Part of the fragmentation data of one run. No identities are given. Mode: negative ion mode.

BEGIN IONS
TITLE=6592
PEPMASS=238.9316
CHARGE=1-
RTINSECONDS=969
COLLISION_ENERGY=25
102.9555 100
112.9842 8
151.1117 6
192.2124 5
195.1385 9
END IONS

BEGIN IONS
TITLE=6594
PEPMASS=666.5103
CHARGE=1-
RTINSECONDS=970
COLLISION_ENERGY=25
78.9570 19
86.0199 15
121.8556 15
152.9944 39
241.2161 100
288.2933 39
377.2098 50
395.2224 17
581.3156 19
END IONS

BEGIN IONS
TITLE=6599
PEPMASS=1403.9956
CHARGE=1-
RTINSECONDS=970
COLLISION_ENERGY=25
152.9951 55
255.2327 100
281.2487 85
350.1649 20
399.4703 20
417.2402 37
570.0730 19
673.4857 82
784.9457 21
1207.5394 22
END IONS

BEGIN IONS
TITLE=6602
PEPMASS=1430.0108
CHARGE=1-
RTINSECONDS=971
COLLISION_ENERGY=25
78.9571 30
152.9951 46
211.9573 19
255.2319 25
281.2494 100
283.2615 21
391.2285 24
417.2440 35
673.4809 26
1232.2815 23
END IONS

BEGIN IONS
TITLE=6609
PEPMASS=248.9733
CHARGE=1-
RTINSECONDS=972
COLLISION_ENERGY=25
112.9844 2
248.9732 100
END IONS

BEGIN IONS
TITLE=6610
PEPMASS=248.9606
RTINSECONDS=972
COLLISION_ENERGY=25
112.9843 100
END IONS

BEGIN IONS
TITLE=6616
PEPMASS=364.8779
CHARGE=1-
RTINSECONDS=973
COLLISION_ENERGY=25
77.3686 17
92.9265 100
97.4777 76
102.9552 62
108.4419 15
112.7113 18
117.1653 19
160.2978 19
228.9020 28
END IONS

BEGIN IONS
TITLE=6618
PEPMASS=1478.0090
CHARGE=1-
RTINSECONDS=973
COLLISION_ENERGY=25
80.9526 45
235.1310 45
281.2484 58
392.1943 44
413.9664 46
576.8807 67
576.9650 100
776.6528 45
1382.7858 60
END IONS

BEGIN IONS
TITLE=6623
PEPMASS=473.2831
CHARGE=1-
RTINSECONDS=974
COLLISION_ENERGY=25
75.4185 6
82.1400 6
97.4781 13
123.7806 6
149.5368 6
158.8018 6
191.9962 5
473.2827 100
END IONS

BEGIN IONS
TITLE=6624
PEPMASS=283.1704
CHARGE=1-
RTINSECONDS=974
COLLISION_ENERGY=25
107.0492 21
127.8960 17
163.1123 25
265.1805 19
283.1671 100
END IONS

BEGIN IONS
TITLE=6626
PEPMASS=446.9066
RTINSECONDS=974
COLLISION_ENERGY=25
93.8799 12
159.1430 12
174.9556 100
242.9437 36
309.0196 17
347.4151 13
366.1622 12
END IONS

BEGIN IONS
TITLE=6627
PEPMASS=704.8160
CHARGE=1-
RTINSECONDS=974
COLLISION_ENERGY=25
113.9196 40
228.9026 80
238.9316 60
240.0435 48
296.8907 100
349.2408 39
END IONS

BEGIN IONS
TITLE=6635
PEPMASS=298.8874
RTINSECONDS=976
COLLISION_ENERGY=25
94.9236 100
102.9556 31
104.9526 26
208.9615 15
252.9953 19
END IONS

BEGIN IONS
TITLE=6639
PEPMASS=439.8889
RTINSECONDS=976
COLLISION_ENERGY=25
75.6136 47
78.4071 42
97.4791 100
121.4565 44
160.4947 43
235.9269 62
257.7778 50
329.5308 51
END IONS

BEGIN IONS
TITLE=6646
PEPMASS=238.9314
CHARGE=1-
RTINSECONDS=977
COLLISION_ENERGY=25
102.9555 100
112.9841 7
195.1391 9
206.1611 3
223.0287 3
END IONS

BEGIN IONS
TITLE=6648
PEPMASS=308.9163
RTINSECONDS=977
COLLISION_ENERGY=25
102.9546 8
104.9525 100
112.9839 15
END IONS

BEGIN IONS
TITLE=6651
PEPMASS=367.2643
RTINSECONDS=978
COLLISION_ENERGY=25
94.9230 29
170.0618 10
231.9314 18
265.8710 9
367.2642 100
END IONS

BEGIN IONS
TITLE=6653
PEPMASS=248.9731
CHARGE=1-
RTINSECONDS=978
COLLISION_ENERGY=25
112.9844 4
248.9732 100
END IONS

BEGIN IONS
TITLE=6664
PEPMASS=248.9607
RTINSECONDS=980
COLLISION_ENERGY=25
112.9844 100
END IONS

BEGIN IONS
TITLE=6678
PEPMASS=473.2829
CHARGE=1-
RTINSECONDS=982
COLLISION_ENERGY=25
90.0152 6
122.0052 6
173.1847 6
181.2256 6
186.0099 7
473.2830 100
END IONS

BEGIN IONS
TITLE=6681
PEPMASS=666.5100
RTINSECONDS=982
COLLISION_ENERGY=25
78.9568 26
152.9949 69
154.9876 25
199.0898 26
241.2171 100
248.8576 25
288.2931 48
408.1451 27
666.5078 31
END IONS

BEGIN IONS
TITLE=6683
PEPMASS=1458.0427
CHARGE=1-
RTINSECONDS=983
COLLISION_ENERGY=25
90.0449 32
152.9945 40
234.0863 39
281.2487 100
283.2639 39
417.2430 53
543.1008 37
681.7386 40
1209.1223 51
1365.9320 52
END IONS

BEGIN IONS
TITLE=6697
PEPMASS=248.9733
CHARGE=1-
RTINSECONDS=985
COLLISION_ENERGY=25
112.9843 3
248.9731 100
END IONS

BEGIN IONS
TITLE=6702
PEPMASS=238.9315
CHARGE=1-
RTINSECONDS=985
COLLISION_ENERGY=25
102.9555 100
112.9842 10
120.8503 3
139.1358 3
195.1388 5
224.0094 4
END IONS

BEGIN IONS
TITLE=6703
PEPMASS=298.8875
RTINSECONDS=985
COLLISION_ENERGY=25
75.0072 10
90.9268 10
94.9237 100
102.9552 26
104.9522 30
252.9943 16
END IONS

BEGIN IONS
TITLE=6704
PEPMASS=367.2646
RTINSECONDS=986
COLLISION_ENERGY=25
94.9230 25
102.9551 14
104.9523 15
109.0643 9
118.1499 9
325.2052 10
367.2653 100
END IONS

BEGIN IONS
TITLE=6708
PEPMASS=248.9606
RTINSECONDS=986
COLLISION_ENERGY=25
112.9844 100
END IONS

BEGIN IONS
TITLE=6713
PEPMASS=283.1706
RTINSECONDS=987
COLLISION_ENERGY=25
107.0487 22
141.1724 12
163.1123 20
231.9746 14
241.1481 14
283.1673 100
END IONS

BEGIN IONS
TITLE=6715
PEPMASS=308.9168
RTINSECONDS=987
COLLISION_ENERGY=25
104.9526 100
112.9833 7
181.1891 8
184.2177 7
220.8533 14
END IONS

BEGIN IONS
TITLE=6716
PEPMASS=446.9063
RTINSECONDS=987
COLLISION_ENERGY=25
97.4794 19
174.9552 100
242.9424 28
283.2192 13
END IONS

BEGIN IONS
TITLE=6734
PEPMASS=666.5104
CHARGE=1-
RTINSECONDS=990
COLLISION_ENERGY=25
78.9571 39
152.9954 58
174.8010 24
200.1298 22
241.2176 100
288.2932 36
313.8885 22
377.2094 43
392.1423 20
566.6846 20
END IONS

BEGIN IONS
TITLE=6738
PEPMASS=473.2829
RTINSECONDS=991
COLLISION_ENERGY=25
91.4268 7
97.4782 9
254.6462 7
359.0095 8
432.7472 7
473.2833 100
END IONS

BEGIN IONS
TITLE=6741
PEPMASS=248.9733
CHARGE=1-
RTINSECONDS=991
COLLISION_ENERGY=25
112.9844 3
248.9732 100
END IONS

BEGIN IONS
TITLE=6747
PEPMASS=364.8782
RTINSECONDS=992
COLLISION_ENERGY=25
92.9265 100
102.9549 55
191.1114 18
228.9035 27
END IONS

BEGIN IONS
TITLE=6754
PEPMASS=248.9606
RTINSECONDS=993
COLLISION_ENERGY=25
112.9844 100
END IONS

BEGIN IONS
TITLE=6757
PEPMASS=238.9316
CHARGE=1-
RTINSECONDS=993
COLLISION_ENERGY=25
102.9555 100
106.0921 3
112.9840 9
166.8351 4
195.1393 10
200.1251 4
END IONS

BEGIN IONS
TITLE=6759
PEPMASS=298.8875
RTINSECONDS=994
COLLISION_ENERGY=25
85.9888 9
94.9237 100
102.9553 33
104.9523 25
134.9227 10
252.9980 16
271.0078 10
END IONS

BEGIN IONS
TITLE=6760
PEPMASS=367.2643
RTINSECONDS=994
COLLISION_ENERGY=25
94.9231 25
104.9518 10
231.9327 8
234.0708 8
367.2639 100
END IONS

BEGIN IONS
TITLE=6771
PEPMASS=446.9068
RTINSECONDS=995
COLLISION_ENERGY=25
89.5857 14
97.4788 29
174.2541 16
174.9554 100
242.9436 34
END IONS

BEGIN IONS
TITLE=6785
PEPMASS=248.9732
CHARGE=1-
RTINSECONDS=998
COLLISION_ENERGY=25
112.9844 3
248.9732 100
END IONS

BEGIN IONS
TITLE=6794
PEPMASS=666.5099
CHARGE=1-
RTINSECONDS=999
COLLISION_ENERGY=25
152.9946 70
232.7500 26
241.2172 100
288.2918 74
377.2088 45
387.8713 26
393.7910 25
576.8811 31
576.9686 78
666.5092 35
END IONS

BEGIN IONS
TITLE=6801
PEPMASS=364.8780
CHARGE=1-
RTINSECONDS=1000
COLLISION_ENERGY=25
92.9266 100
102.9550 46
112.9047 11
168.0028 13
228.9033 20
318.3048 15
END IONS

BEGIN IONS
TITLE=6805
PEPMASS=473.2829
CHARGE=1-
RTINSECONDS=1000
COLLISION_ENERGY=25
97.4784 12
121.4518 8
129.4313 7
141.3169 7
218.6368 6
473.2825 100
END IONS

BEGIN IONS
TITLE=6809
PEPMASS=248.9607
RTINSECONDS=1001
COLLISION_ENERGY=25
112.9844 100
END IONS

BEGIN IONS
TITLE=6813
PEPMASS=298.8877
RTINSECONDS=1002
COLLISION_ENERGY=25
94.9236 100
102.9553 24
104.9523 22
252.9971 15
280.8637 12
END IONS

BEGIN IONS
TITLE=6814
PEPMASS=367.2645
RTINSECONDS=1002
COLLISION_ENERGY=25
92.9413 7
94.9231 24
104.9522 9
224.8496 7
231.9319 8
272.7246 10
282.9125 7
307.9624 8
367.2642 100
END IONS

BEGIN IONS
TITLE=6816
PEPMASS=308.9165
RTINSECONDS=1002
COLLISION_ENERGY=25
104.9526 100
112.9839 11
220.8528 8
END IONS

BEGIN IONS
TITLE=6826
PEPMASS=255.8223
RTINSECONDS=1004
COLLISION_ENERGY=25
93.7014 4
97.4768 6
104.0011 5
104.5003 4
106.5877 4
119.9453 11
132.4206 4
219.8450 100
END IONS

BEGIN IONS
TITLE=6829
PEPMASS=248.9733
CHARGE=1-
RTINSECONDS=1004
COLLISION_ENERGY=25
112.9844 3
248.9732 100
END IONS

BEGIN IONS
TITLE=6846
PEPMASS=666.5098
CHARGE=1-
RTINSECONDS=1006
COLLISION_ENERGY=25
78.9573 31
152.9954 52
241.2163 100
281.7963 19
288.2929 25
377.2078 35
666.5134 28
END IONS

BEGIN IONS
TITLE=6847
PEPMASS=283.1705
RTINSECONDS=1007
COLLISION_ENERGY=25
107.0483 18
134.9229 13
146.0834 14
163.1121 33
283.1672 100
END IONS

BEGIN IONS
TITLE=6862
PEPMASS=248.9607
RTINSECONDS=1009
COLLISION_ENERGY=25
112.9844 100
END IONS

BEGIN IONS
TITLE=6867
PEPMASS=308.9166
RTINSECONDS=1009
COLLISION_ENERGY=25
96.9299 9
104.9526 100
112.9841 18
165.0014 9
220.8535 11
222.7405 8
259.9387 8
END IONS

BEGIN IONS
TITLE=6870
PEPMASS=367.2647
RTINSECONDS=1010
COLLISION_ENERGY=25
78.9181 10
94.9234 19
102.9544 10
115.9816 10
125.8279 12
187.9412 24
210.0522 10
231.9322 20
367.2641 100
END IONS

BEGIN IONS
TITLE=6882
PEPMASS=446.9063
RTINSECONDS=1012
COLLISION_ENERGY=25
96.3762 19
97.4799 27
174.9549 100
242.9429 47
END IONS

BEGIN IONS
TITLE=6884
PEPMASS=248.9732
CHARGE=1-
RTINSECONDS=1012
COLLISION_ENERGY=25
112.9844 4
248.9731 100
END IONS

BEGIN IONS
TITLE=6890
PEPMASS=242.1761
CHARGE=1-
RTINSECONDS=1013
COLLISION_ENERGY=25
85.0512 8
125.8982 11
146.9605 17
174.9559 58
208.1497 11
242.1762 100
END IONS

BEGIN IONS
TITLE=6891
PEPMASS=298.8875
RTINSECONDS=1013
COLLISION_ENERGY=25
89.0200 8
94.9237 100
102.9550 25
104.9523 26
123.1259 9
143.1493 8
END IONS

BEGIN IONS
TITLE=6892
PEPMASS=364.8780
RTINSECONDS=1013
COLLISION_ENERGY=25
92.9266 100
102.9557 62
113.1157 12
137.1119 11
228.9033 29
276.9736 14
END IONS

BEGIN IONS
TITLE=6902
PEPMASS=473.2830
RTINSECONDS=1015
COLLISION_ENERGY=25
93.0715 7
116.8678 6
153.0756 7
208.0681 7
260.7064 7
313.8128 9
473.2847 100
END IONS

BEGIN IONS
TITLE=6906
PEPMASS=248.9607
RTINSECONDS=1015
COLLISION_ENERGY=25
112.9844 100
END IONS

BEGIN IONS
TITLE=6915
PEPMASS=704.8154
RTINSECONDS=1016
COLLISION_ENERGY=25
176.8993 31
228.9029 89
233.0132 35
238.9325 42
296.8894 75
306.9204 33
545.7140 30
576.8844 59
576.9764 100
END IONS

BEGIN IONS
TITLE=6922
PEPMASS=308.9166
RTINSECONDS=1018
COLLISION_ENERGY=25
104.9526 100
112.9840 9
197.2277 7
198.1612 7
220.8526 16
END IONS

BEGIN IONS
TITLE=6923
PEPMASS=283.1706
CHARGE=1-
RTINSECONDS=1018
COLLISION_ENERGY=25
107.0487 25
163.1122 35
283.1671 100
END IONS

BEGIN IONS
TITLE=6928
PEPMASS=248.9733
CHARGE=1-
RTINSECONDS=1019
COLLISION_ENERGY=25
112.9843 3
248.9732 100
END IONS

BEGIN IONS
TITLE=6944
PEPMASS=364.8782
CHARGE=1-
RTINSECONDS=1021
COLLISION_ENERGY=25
92.9266 100
102.9557 67
151.1187 13
170.9424 14
220.0655 13
228.9031 25
345.3514 15
END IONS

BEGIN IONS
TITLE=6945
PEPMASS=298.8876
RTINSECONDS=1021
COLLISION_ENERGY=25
77.9825 9
94.9237 100
102.9551 30
104.9526 16
182.0527 8
227.1030 9
252.9956 13
END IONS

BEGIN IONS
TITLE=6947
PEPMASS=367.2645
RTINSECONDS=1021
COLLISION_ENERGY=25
94.9230 31
104.9525 16
187.9405 9
231.9316 12
316.3096 8
367.2632 100
END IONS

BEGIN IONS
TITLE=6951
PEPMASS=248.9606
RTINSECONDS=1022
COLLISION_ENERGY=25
112.9844 100
END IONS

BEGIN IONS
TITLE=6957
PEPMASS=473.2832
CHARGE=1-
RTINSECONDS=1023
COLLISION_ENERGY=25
107.9449 5
186.1105 5
383.4012 5
473.2848 100
END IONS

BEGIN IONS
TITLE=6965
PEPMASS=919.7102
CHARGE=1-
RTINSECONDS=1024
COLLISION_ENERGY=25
105.9968 18
230.7705 17
297.3520 17
337.9706 18
488.9476 19
594.3404 20
741.6056 100
END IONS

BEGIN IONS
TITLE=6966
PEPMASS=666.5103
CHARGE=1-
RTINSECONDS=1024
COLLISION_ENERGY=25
145.8914 23
152.9953 44
241.2177 100
288.2921 47
377.2104 48
446.8168 26
END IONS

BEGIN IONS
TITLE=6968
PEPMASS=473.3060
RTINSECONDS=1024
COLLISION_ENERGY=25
97.4777 100
100.0923 27
124.5781 23
174.5943 22
189.1391 23
END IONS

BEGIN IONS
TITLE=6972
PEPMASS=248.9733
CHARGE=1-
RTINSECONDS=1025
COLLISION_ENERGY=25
112.9843 3
248.9731 100
END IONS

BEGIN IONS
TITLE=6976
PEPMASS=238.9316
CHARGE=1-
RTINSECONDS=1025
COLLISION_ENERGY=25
102.9555 100
112.9842 7
136.9406 3
195.1394 10
END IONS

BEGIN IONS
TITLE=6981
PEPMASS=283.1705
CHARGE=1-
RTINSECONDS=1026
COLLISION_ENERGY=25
94.9229 13
95.8924 13
107.0484 14
163.1115 16
181.9337 13
283.1671 100
END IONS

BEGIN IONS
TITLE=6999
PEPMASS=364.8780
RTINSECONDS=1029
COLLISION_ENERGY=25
92.9210 13
92.9265 100
102.9552 47
213.0675 11
228.9023 25
END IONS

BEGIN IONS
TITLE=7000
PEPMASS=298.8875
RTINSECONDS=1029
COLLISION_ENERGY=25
94.9237 100
102.9551 26
104.9521 22
110.0875 7
121.1127 7
207.0870 7
239.1134 7
END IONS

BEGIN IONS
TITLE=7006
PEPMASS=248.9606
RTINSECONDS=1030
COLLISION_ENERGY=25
112.9843 100
END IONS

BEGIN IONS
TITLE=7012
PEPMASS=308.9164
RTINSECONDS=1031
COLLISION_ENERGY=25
104.9525 100
112.9841 11
220.8532 11
END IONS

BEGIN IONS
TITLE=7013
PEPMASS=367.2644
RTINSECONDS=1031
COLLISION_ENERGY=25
77.0649 6
87.8731 8
88.9002 8
94.9232 33
97.9472 7
102.9553 11
231.9312 13
231.9561 8
367.2646 100
END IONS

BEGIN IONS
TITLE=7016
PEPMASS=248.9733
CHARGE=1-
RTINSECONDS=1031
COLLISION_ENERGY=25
112.9844 3
248.9732 100
END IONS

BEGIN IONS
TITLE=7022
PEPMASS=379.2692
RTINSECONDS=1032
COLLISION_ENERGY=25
76.3228 10
77.3668 10
97.4774 16
174.9553 100
290.1373 12
END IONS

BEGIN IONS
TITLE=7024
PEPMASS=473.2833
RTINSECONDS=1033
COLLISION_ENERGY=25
92.9264 6
94.0724 5
175.2132 6
473.2829 100
END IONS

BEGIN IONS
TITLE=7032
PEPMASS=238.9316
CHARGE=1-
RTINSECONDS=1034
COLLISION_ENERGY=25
102.9556 100
110.0110 3
112.9840 9
195.1371 15
END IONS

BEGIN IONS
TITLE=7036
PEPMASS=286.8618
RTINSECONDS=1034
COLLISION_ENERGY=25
92.9266 100
97.4803 8
102.9553 10
109.8097 8
174.0816 7
END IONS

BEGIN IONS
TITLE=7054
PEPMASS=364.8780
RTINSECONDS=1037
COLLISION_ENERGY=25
92.9267 100
102.9557 65
117.8435 10
143.9029 10
160.9148 14
165.8209 11
170.9437 13
173.8684 13
228.9027 24
232.0924 10
END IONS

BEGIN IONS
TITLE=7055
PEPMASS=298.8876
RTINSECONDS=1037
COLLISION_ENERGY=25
94.9237 100
96.8946 9
102.9551 27
104.9521 23
127.0568 8
END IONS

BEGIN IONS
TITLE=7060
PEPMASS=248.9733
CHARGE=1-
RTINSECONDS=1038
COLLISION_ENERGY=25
112.9844 3
248.9732 100
END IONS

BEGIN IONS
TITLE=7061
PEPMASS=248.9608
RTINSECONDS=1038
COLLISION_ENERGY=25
112.9843 100
END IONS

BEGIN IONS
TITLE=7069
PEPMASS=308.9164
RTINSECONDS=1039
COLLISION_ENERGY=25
104.9527 100
108.9639 8
112.9838 12
220.8527 20
END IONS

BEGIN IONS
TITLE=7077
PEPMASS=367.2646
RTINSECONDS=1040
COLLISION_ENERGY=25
94.9236 31
102.9555 11
104.9521 7
187.9409 8
349.7700 7
367.2642 100
END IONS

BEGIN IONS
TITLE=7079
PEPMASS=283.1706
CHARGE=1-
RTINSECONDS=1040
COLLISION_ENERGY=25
88.9625 8
107.0485 24
163.1121 27
283.1683 100
END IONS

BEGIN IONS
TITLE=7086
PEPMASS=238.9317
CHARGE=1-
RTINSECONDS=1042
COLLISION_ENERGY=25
80.9499 3
102.9555 100
112.9845 10
128.0425 3
192.9204 3
195.1387 9
195.1747 4
END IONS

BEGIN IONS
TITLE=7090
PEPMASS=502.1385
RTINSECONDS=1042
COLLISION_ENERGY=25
110.1039 18
125.9329 17
134.1735 19
138.0062 21
140.0875 17
175.8993 17
220.8534 40
456.1315 100
END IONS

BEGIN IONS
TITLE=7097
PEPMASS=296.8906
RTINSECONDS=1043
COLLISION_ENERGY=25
75.9981 5
92.9266 100
102.9554 58
END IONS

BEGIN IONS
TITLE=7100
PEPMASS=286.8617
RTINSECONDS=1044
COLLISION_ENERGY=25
92.9266 100
102.9554 15
150.8863 9
151.1804 7
210.0755 6
END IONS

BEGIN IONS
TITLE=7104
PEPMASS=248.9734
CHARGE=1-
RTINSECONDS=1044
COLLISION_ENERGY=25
112.9844 3
248.9732 100
END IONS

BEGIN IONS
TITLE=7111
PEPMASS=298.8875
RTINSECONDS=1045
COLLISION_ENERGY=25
82.8697 6
89.9213 6
94.9237 100
102.9553 19
104.9527 17
END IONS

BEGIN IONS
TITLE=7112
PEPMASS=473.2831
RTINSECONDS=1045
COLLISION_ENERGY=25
97.4791 9
157.3015 5
208.2874 5
266.4167 5
331.0309 7
433.3542 6
436.6134 5
473.2832 100
END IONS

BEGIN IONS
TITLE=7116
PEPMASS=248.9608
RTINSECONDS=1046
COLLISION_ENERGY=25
112.9844 100
END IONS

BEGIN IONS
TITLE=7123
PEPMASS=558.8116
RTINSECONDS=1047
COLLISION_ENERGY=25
92.9260 96
97.4752 90
97.4806 100
113.2399 77
286.8608 92
END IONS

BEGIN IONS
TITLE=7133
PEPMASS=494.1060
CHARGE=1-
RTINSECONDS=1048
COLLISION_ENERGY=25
220.8522 25
222.8508 34
362.8934 22
456.1321 44
458.1299 100
494.1058 76
END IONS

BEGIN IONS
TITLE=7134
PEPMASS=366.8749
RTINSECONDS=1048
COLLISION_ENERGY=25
94.9236 100
102.9553 26
172.0089 17
198.8792 18
230.9003 25
329.3242 22
END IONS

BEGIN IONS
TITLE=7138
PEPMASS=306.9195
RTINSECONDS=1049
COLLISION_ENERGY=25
102.9555 100
104.9538 2
112.9843 12
170.9434 5
213.2266 3
266.1083 2
END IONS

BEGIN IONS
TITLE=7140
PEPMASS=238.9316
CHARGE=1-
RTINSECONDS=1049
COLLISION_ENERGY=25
102.9555 100
112.9841 9
195.1384 10
232.0402 4
END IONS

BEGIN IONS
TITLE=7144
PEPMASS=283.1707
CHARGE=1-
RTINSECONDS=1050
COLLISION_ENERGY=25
107.0484 14
131.1331 13
163.1135 27
283.1676 100
END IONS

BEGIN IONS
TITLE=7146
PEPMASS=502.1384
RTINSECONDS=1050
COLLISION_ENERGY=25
191.1613 14
220.8534 40
226.9818 15
388.8934 17
456.1310 100
END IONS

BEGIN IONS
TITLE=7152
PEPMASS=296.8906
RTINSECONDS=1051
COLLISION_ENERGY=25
92.9267 100
102.9555 59
113.9289 4
END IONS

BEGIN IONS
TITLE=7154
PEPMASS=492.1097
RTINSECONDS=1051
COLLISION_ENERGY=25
85.9982 16
143.1596 13
220.8541 24
305.1001 12
309.3037 11
421.6787 12
456.1322 100
492.1094 28
END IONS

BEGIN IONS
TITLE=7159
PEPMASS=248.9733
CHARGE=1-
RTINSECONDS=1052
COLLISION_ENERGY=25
112.9844 3
248.9732 100
END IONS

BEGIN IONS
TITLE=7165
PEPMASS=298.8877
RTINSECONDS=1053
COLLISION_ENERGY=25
94.9237 100
102.9551 26
104.9524 26
124.9273 7
152.1602 7
211.9556 8
END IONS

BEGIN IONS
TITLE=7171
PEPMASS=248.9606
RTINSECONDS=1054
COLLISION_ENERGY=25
112.9844 100
END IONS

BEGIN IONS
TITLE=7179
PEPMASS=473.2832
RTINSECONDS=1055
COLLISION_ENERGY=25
130.0797 7
167.0116 6
169.8503 6
473.2844 100
END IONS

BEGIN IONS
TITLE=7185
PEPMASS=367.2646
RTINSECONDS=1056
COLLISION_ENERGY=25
90.0929 8
94.9233 24
102.9554 15
104.9525 11
187.9424 11
231.9311 10
243.1895 9
342.9456 9
367.2636 100
END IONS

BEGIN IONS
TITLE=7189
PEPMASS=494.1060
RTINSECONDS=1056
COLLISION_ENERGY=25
265.9397 15
456.1316 55
458.1302 100
494.1058 64
END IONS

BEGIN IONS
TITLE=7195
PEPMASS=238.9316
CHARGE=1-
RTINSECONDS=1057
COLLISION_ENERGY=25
102.9556 100
112.9843 7
146.8555 3
195.1392 9
END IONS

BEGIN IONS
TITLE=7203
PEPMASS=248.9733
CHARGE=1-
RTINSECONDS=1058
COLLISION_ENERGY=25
112.9844 3
248.9732 100
END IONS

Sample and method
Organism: Homo sapiens
MS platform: Thermo Q Exactive Orbitrap
Sample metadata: blank or medium control
Medium: DMEM with 10% fetal bovine serum
Genotype: control shRNA (shNC)
Method: negative ion mode
Material: renal cancer cells
Extract: methanol-chloroform lipid extraction
Strain: RCC4
Project: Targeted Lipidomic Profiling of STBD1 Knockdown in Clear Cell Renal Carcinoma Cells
